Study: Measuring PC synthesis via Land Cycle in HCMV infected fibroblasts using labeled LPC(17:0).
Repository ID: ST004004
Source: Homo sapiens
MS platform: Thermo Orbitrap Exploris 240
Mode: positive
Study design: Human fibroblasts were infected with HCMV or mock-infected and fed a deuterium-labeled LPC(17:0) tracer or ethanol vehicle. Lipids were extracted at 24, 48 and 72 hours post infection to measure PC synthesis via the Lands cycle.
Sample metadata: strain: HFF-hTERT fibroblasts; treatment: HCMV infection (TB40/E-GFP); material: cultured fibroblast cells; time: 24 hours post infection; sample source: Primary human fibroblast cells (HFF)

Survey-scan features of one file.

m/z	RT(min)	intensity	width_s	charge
765.593	12.39	2.1e5	4	1
919.771	12.39	1.7e5	6	1
1350.206	12.39	1.3e5	6	1
906.789	12.39	1.0e5	6	-
989.835	12.39	1.0e5	17	-
803.746	12.39	8.9e4	5	-
1072.927	12.39	8.7e4	7	-
772.679	12.39	6.8e4	4	-
1002.847	12.40	5.6e5	9	1
1060.926	12.40	3.3e5	10	1
996.894	12.40	2.9e5	10	1
1086.942	12.40	2.2e5	8	1
814.743	12.40	2.2e5	4	1
981.787	12.40	1.8e5	7	1
906.847	12.40	1.6e5	7	1
947.745	12.40	1.4e5	6	-
1007.803	12.40	1.2e5	8	1
1008.894	12.40	1.0e5	7	-
856.774	12.40	9.0e4	3	-
467.221	12.40	7.8e4	38	-
625.236	12.40	7.2e4	53	-
885.729	12.40	7.2e4	4	-
869.755	12.42	3.8e5	6	1
1022.910	12.42	3.0e5	6	1
1338.205	12.42	1.5e5	7	1
994.878	12.42	1.5e5	7	1
808.775	12.42	1.1e5	10	-
677.622	12.42	1.0e5	5	-
665.460	12.42	9.5e4	27	-
880.743	12.42	8.8e4	27	-
822.754	12.42	6.8e4	21	-
431.243	12.42	6.4e4	8	-
957.787	12.43	6.1e5	7	1
736.696	12.43	4.6e5	6	1
1376.221	12.43	3.4e5	4	1
383.367	12.43	2.0e5	7	-
721.660	12.43	1.6e5	5	1
973.761	12.43	1.5e5	6	1
636.665	12.43	1.2e5	8	-
649.589	12.43	9.8e4	3	-
